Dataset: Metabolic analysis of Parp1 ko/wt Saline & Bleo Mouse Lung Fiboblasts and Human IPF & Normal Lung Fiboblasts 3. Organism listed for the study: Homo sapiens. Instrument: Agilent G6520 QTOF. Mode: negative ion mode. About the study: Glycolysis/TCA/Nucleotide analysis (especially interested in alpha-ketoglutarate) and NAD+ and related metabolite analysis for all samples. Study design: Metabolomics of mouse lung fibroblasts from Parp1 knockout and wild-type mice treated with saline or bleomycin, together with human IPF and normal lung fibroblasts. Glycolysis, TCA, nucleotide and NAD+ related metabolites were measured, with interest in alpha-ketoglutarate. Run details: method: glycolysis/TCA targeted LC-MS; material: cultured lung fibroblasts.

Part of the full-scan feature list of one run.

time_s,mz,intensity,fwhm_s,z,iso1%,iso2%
489,129.088,3.6e3,13,-,-,-
490,61.988,4.6e3,11,-,-,-
491,370.106,1.4e4,9,1,18,8
494,172.957,2.0e3,67,-,-,-
495,187.132,2.7e3,16,-,-,-
497,115.040,2.7e3,15,-,-,-
499,834.528,1.5e4,15,1,55,-
500,836.541,1.4e4,15,1,47,-
500,838.558,1.3e4,15,1,50,21
500,157.086,2.0e3,26,-,-,-
501,810.528,3.3e4,17,1,49,-
505,812.541,1.7e4,17,1,44,20
505,808.512,5.0e3,16,1,51,-
507,115.075,4.4e3,16,-,-,-
507,806.496,1.9e3,14,1,52,-
509,171.102,3.1e3,28,-,-,-
510,131.071,3.3e3,15,-,-,-
510,782.496,2.7e3,16,1,46,-
510,145.086,2.3e3,26,-,-,-
511,784.511,3.5e3,22,1,61,-
512,788.543,4.7e4,30,1,46,13
512,786.528,2.8e4,20,1,46,-
514,775.531,3.4e3,31,1,38,8
516,371.058,2.3e3,15,-,-,-
516,772.512,1.7e3,20,1,56,-
517,774.527,6.4e3,29,-,-,-
517,171.135,2.2e3,55,-,-,-
518,227.200,1.7e3,66,-,-,-
519,760.512,3.0e4,22,1,44,16
520,278.152,1.8e3,14,-,-,-
521,758.496,5.5e3,19,1,44,-
522,242.175,2.1e4,15,1,15,3
523,746.496,2.7e3,21,1,58,-
524,208.070,1.6e3,135,-,-,-
526,732.480,6.6e3,18,1,43,-
527,236.092,2.6e3,14,1,21,-
529,391.282,2.0e3,16,1,38,-
530,193.065,4.1e3,16,-,-,-
530,74.026,1.7e3,12,-,-,-
531,427.261,1.9e3,12,-,-,-
532,192.066,2.6e4,15,-,-,-
533,268.076,4.2e3,31,1,17,-
533,448.305,3.4e3,16,1,32,-
536,267.073,2.8e4,33,-,-,-
536,247.040,7.7e3,52,1,17,-
536,202.108,2.6e3,20,-,-,-
538,305.042,2.1e3,17,-,-,-
538,325.020,1.9e3,24,-,-,-
539,303.049,4.6e3,30,1,18,-
540,180.066,1.1e5,29,1,11,-
540,163.040,2.8e3,27,-,-,-
546,176.039,8.2e3,18,-,-,-
548,261.058,2.6e3,52,-,-,-
558,121.029,4.7e3,17,1,12,-
558,271.003,4.0e3,21,-,-,-
559,125.009,4.3e3,22,-,-,-
559,220.064,2.3e3,14,-,-,-
560,126.004,5.3e3,25,-,-,-
561,249.023,5.1e3,13,1,9,-
562,124.007,1.1e5,25,-,-,-
562,286.976,2.0e3,22,-,-,-
563,190.053,4.3e3,18,-,-,-
567,785.976,3.2e3,5,-,-,-
570,178.050,2.1e3,19,-,-,-
576,152.002,2.2e3,14,-,-,-
577,166.017,4.8e3,18,-,-,-
580,227.201,1.6e3,38,-,-,-
582,180.062,4.6e3,4,-,-,-
583,118.050,5.4e4,35,-,-,-
583,74.025,7.4e3,33,-,-,-
583,286.102,2.4e3,27,-,-,-
589,180.032,3.3e3,14,-,-,-
591,261.059,2.2e3,24,-,-,-
592,180.061,2.8e3,8,-,-,-
596,329.086,3.6e3,30,-,-,-
596,286.102,2.2e3,11,-,-,-
598,227.066,2.0e3,33,-,-,-
600,128.036,1.8e4,47,-,-,-
601,145.061,6.4e5,44,1,6,-
602,313.112,8.0e3,29,1,16,-
602,109.040,5.1e3,42,-,-,-
602,218.994,2.2e3,51,-,-,-
603,127.050,5.2e4,45,-,-,-
603,203.020,7.1e3,47,-,-,-
604,147.065,5.6e3,43,-,-,-
606,205.017,2.5e3,51,-,-,-
627,785.976,1.9e3,8,-,-,-
628,959.977,2.4e3,54,-,-,-
633,218.103,4.3e3,20,-,-,-
634,328.148,1.7e3,17,-,-,-
637,247.040,1.3e4,27,1,13,46
638,261.055,4.4e3,22,1,16,36
640,154.061,6.3e4,26,1,8,1
640,202.052,1.9e4,9,-,-,-
641,186.111,1.8e3,9,-,-,-
642,216.068,6.2e3,9,-,-,-
642,201.056,5.0e3,8,-,-,-
642,115.021,3.0e3,14,-,-,-
643,298.989,1.4e4,7,1,19,12
643,236.059,4.0e3,10,1,14,-
643,309.081,2.9e3,11,1,17,-
643,293.032,2.1e3,12,1,21,-
644,221.011,2.9e4,15,1,13,7
644,148.990,3.0e3,15,-,-,-
645,114.022,1.8e3,10,-,-,-
645,113.034,1.7e3,24,-,-,-
646,205.017,2.2e3,16,-,-,-
647,187.041,5.3e4,11,1,8,-
647,186.045,1.3e4,11,-,-,-
647,131.045,8.1e3,20,1,9,-
647,270.975,1.7e3,20,-,-,-
649,134.894,2.8e3,137,-,-,-
650,1010.025,3.0e4,16,1,23,4
650,214.047,7.1e3,26,-,-,-
650,130.050,1.7e3,11,-,-,-
651,203.021,1.9e3,11,-,-,-
652,524.297,7.1e3,14,1,30,8
652,171.027,1.7e3,17,-,-,-
655,181.050,1.7e3,12,-,-,-
656,137.035,2.9e3,15,-,-,-
658,190.070,5.0e3,14,1,14,-
661,199.071,1.9e3,14,-,-,-
662,522.280,1.7e3,16,1,33,-
665,189.039,2.8e3,11,-,-,-
668,254.079,9.3e3,16,1,12,34
668,322.077,3.4e3,14,1,19,-
669,218.103,1.2e5,16,1,10,2
669,146.080,5.9e3,11,1,14,-
669,437.212,4.3e3,11,1,28,-
675,347.144,2.1e3,13,1,25,-
677,128.035,1.6e5,16,-,-,-
677,185.993,2.8e3,15,-,-,-
680,129.038,9.8e3,17,-,-,-
681,340.106,1.9e3,16,-,-,-
689,146.046,1.6e4,15,1,8,-
689,116.035,2.2e3,12,-,-,-
691,74.025,1.7e3,14,-,-,-
695,192.033,7.4e3,16,-,-,-
695,249.034,2.4e3,31,-,-,-
698,217.082,1.0e4,14,-,-,-
699,187.072,4.0e3,14,-,-,-
705,211.000,1.8e3,17,-,-,-
708,208.029,2.5e3,17,-,-,-
712,135.029,9.4e3,19,1,7,-
724,223.021,2.4e3,8,-,-,-
727,92.927,2.3e3,106,-,-,-
734,165.040,1.7e3,32,-,-,-
738,217.003,4.3e3,438,-,-,-
740,959.998,2.4e3,7,-,-,-
740,785.974,1.8e3,5,-,-,-
741,116.971,6.0e3,90,-,-,-
741,152.938,2.1e3,128,-,-,-
741,247.037,1.7e3,13,-,-,-
742,181.007,1.9e3,24,-,-,-
742,246.980,1.8e3,59,-,-,-
743,173.103,4.7e3,54,-,-,-
744,245.043,2.3e3,23,1,13,-
749,142.020,3.4e3,86,-,-,-
749,181.008,1.8e3,68,-,-,-
753,141.016,6.7e4,96,-,-,-
753,118.969,2.6e3,72,-,-,-
755,195.050,2.4e3,38,-,-,-
755,154.943,1.7e3,57,-,-,-
756,59.014,1.5e4,101,-,-,-
758,223.019,3.9e3,77,-,-,-
758,305.021,3.8e3,68,-,-,-
760,387.023,2.0e3,55,-,-,-
768,805.984,1.2e5,6,1,17,-
768,959.996,3.4e3,12,-,-,-
768,896.013,2.3e3,7,-,-,-
771,959.978,1.8e3,9,-,-,-
774,176.983,3.7e3,129,-,-,-
784,151.026,3.0e3,22,-,-,-
785,273.125,2.2e3,7,-,-,-
797,273.127,4.9e3,20,2,35,-
797,154.944,1.9e3,106,-,-,-
823,145.097,7.5e3,51,-,-,-
828,134.895,1.8e3,47,-,-,-
829,172.957,3.2e3,158,-,-,-
835,959.998,3.5e3,4,1,22,-
835,785.978,2.8e3,16,-,-,-
835,333.059,1.7e3,20,-,-,-
849,134.894,2.3e3,28,-,-,-
854,286.911,2.2e3,40,-,-,-
855,232.923,3.4e3,55,-,-,-
855,208.933,2.7e3,44,1,15,-
858,167.020,1.8e3,19,-,-,-
861,247.040,4.8e3,53,1,17,-
863,249.034,2.4e3,62,-,-,-
864,211.969,2.2e3,14,-,-,-
865,189.988,3.7e3,14,-,-,-
865,154.011,3.6e3,13,-,-,-
867,287.048,2.7e3,11,-,-,-
868,132.029,4.5e4,15,1,6,-
868,115.003,2.2e3,15,-,-,-
872,323.046,2.1e3,11,-,-,-
873,225.986,3.7e3,33,1,10,-
874,301.064,6.7e3,14,-,-,-
878,204.004,1.3e4,30,-,-,-
878,206.001,4.4e3,29,-,-,-
879,168.027,1.8e4,26,-,-,-
879,359.044,4.6e3,22,-,-,-
879,720.057,3.1e3,21,-,-,-
879,228.048,2.5e3,20,-,-,-
880,662.099,8.6e3,17,1,30,-
880,853.117,2.3e3,17,1,39,-
881,146.045,4.3e5,19,1,6,1
881,128.034,4.5e4,20,1,7,1
881,315.080,4.1e4,16,1,14,3
881,540.052,1.8e4,20,1,20,-
881,337.061,1.2e4,18,1,12,-
881,102.055,4.4e3,19,-,-,-
881,331.054,3.7e3,16,-,-,-
881,831.134,3.3e3,14,1,33,11
882,353.035,2.4e3,18,1,12,-
899,160.060,2.6e3,14,-,-,-
900,221.059,4.4e3,18,-,-,-
911,242.079,3.8e3,17,-,-,-
912,168.041,9.2e3,20,-,-,-
915,218.034,2.9e3,17,-,-,-
921,247.040,6.0e3,81,-,-,-
927,249.035,3.0e3,56,-,-,-
929,959.991,2.8e3,5,-,-,-
937,210.931,2.4e3,42,-,-,-
944,78.958,3.2e3,17,-,-,-
944,197.969,2.3e3,15,-,-,-
945,288.118,4.8e3,13,-,-,-
945,445.050,3.1e3,14,-,-,-
946,140.011,2.3e4,14,-,-,-
946,274.103,5.0e3,12,1,17,-
953,304.114,3.1e3,13,1,15,-
955,249.037,2.7e3,19,-,-,-
958,256.234,1.8e3,20,-,-,-
959,286.910,2.9e3,64,-,-,-
964,210.931,2.4e3,17,-,-,-
965,232.924,4.4e3,69,-,-,-
967,208.933,5.1e3,78,-,-,-
980,328.057,2.1e4,22,-,-,-
981,344.031,9.0e3,24,-,-,-
981,254.076,2.0e3,23,-,-,-
982,635.140,8.6e3,16,-,-,-
982,673.096,1.9e3,16,1,27,-
982,228.097,1.9e3,20,-,-,-
982,273.092,1.9e3,19,-,-,-
982,386.017,1.8e3,27,1,30,-
982,637.140,1.7e3,12,-,-,-
982,346.028,1.7e3,23,-,-,-
983,329.061,3.3e3,19,-,-,-
984,306.076,3.7e5,19,1,12,6
984,143.045,3.8e3,19,-,-,-
984,651.114,3.8e3,16,1,32,-
984,288.065,2.3e3,17,-,-,-
984,657.123,1.9e3,16,1,31,-
985,272.088,1.4e4,19,-,-,-
985,128.035,3.7e3,26,-,-,-
985,636.143,2.6e3,15,-,-,-
986,309.078,2.7e3,21,1,21,-
992,667.189,1.7e3,16,1,44,-
994,295.042,2.2e3,14,1,18,-
998,232.923,3.2e3,28,-,-,-
999,210.930,2.1e3,30,-,-,-
999,286.910,2.1e3,23,-,-,-
1003,527.166,5.4e3,15,1,39,11
1003,249.033,2.0e3,9,-,-,-
1006,526.163,1.8e4,16,-,-,-
1006,245.111,2.2e3,13,-,-,-
1007,217.081,2.9e3,15,-,-,-
1009,328.113,5.4e4,13,1,16,3
1009,203.066,3.1e3,16,-,-,-
1009,309.103,1.8e3,5,-,-,-
1010,146.045,1.8e3,33,-,-,-
1012,189.052,5.1e3,13,1,10,-
1014,210.028,9.1e3,14,-,-,-
1014,188.056,6.7e3,11,-,-,-
1014,78.958,3.2e3,14,-,-,-
1014,261.069,2.9e3,13,1,19,-
1015,307.110,2.9e4,13,1,19,9
1015,421.065,2.1e3,12,1,21,-
1015,232.012,1.7e3,16,-,-,-
1015,333.091,1.7e3,18,-,-,-
1016,174.040,8.1e3,11,-,-,-
1016,218.065,3.0e3,12,-,-,-
1016,232.009,2.2e3,16,-,-,-
1017,229.134,5.5e3,16,1,20,-
1017,192.017,1.8e3,12,-,-,-
1018,161.044,1.9e3,15,-,-,-
1019,289.101,4.9e3,14,-,-,-
1019,211.005,1.9e3,8,-,-,-
1020,154.946,2.9e3,46,-,-,-
1021,187.096,1.9e3,17,-,-,-
1023,147.029,3.0e3,14,-,-,-
1023,613.137,2.8e3,14,1,26,-
1025,115.003,1.2e4,15,1,7,-
1025,117.018,3.5e3,13,-,-,-
1026,133.013,5.9e4,15,1,5,2
1027,300.046,3.0e3,29,1,15,-
1027,536.069,1.7e3,10,1,23,-
1028,71.013,2.8e3,16,-,-,-
1029,785.982,1.7e3,5,-,-,-
1031,236.987,3.4e3,22,-,-,-
1032,112.040,2.5e3,14,-,-,-
1032,286.969,2.1e3,13,-,-,-
1034,229.011,3.1e4,15,1,8,-
1034,96.968,8.1e3,20,-,-,-
1034,171.005,7.6e3,15,-,-,-
1034,495.057,2.0e3,12,-,-,-
1035,138.978,3.9e3,13,-,-,-
1036,459.029,3.4e3,10,1,15,-
1037,265.042,2.2e4,16,-,-,-
1038,353.047,5.1e4,14,1,22,8
1038,289.032,3.7e3,18,1,17,-
1038,306.988,2.2e3,13,-,-,-
1038,264.038,2.0e3,13,-,-,-
1038,270.965,1.7e3,10,-,-,-
1039,305.041,1.9e3,22,-,-,-
1040,326.978,5.2e3,10,-,-,-
1041,259.021,2.0e4,18,-,-,-
1041,363.010,3.3e3,12,-,-,-
1041,356.988,3.0e3,11,-,-,-
1044,606.072,1.2e5,13,1,19,6
1044,628.054,6.1e3,16,1,23,-
1044,302.532,5.9e3,14,2,26,-
1044,563.066,2.7e3,15,1,24,-
1044,174.940,2.5e3,6,-,-,-
1044,784.146,1.7e3,15,-,-,-
1045,252.916,1.8e3,11,-,-,-
1047,644.027,6.8e3,17,1,21,-
1047,665.117,2.4e3,13,1,29,-
1048,288.951,2.1e3,13,-,-,-
1048,168.990,1.7e3,18,-,-,-
1049,565.045,3.2e4,13,1,22,6
1049,322.044,2.8e3,15,-,-,-
1050,664.115,9.3e3,14,-,-,-
1050,603.000,3.2e3,14,1,20,18
1050,587.028,2.7e3,14,1,17,-
1052,255.113,4.5e3,12,1,23,-
1053,333.091,4.3e3,13,-,-,-
1053,425.078,3.4e3,13,-,-,-
1053,256.236,1.7e3,206,-,-,-
1054,217.002,3.8e3,85,-,-,-
1054,307.081,1.7e3,21,-,-,-
1055,184.000,2.0e3,14,-,-,-
1058,346.054,2.6e4,14,1,14,-
1060,323.027,1.1e4,14,1,13,-
1061,165.018,5.8e3,13,-,-,-
1061,121.028,5.1e3,15,1,14,-
1062,785.979,6.8e3,6,-,-,-
1062,807.988,2.1e3,32,-,-,-
1063,217.002,4.3e3,404,-,-,-
1063,247.040,3.8e3,20,-,-,-
1063,154.946,3.1e3,24,-,-,-
1065,249.036,2.0e3,15,-,-,-
1074,174.947,1.1e4,20,-,-,-
1074,176.939,1.9e3,12,-,-,-
1075,785.981,2.3e3,6,-,-,-
1076,234.913,2.7e3,12,-,-,-
1078,154.941,3.3e3,13,-,-,-
1079,236.022,1.7e3,11,-,-,-
1081,232.920,3.7e3,8,-,-,-
1084,588.072,1.9e3,15,-,-,-
1086,286.911,2.3e3,62,-,-,-
1086,210.929,2.2e3,71,-,-,-
1088,232.923,4.5e3,67,1,15,27
1093,134.865,4.2e3,23,-,-,-
1097,194.906,3.9e3,20,-,-,-
1098,134.892,1.2e4,18,1,12,39
1100,649.097,2.0e3,17,1,33,-
1101,611.142,9.2e3,15,1,28,16
1101,305.065,1.7e3,15,-,-,-
1102,174.952,2.0e3,33,-,-,-
1109,959.991,2.8e3,22,-,-,-
1111,785.980,2.4e3,8,-,-,-
1112,362.049,4.1e3,15,1,19,-
1116,457.156,1.6e4,16,1,25,6
1121,261.064,1.7e3,22,-,-,-
1123,247.041,5.0e3,68,-,-,-
1127,208.934,4.4e3,74,-,-,-
1127,261.059,1.8e3,21,-,-,-
1132,343.071,3.3e3,21,1,23,-
1133,249.036,2.1e3,71,-,-,-
1135,134.865,6.3e3,36,-,-,-
1135,347.039,2.7e3,16,-,-,-
1139,249.034,1.9e3,10,-,-,-
1144,275.016,2.0e4,15,1,7,-
1146,312.972,4.4e3,16,-,-,-
1154,271.999,2.2e3,16,-,-,-
1154,196.036,1.7e3,18,-,-,-
1155,294.992,4.3e3,22,1,19,-
1156,116.025,6.3e3,18,-,-,-
1157,111.008,5.1e3,18,-,-,-
1159,191.019,1.0e5,19,1,8,2
1159,197.039,5.0e4,19,1,1,2
1159,301.012,2.1e3,24,-,-,-
1161,157.122,1.7e3,222,-,-,-
1163,184.985,5.1e3,16,-,-,-
1165,222.939,1.7e3,15,-,-,-
1166,579.025,5.9e3,15,1,19,-
1166,173.005,4.1e3,28,-,-,-
1166,85.029,1.7e3,21,-,-,-
1167,129.019,4.3e3,21,-,-,-
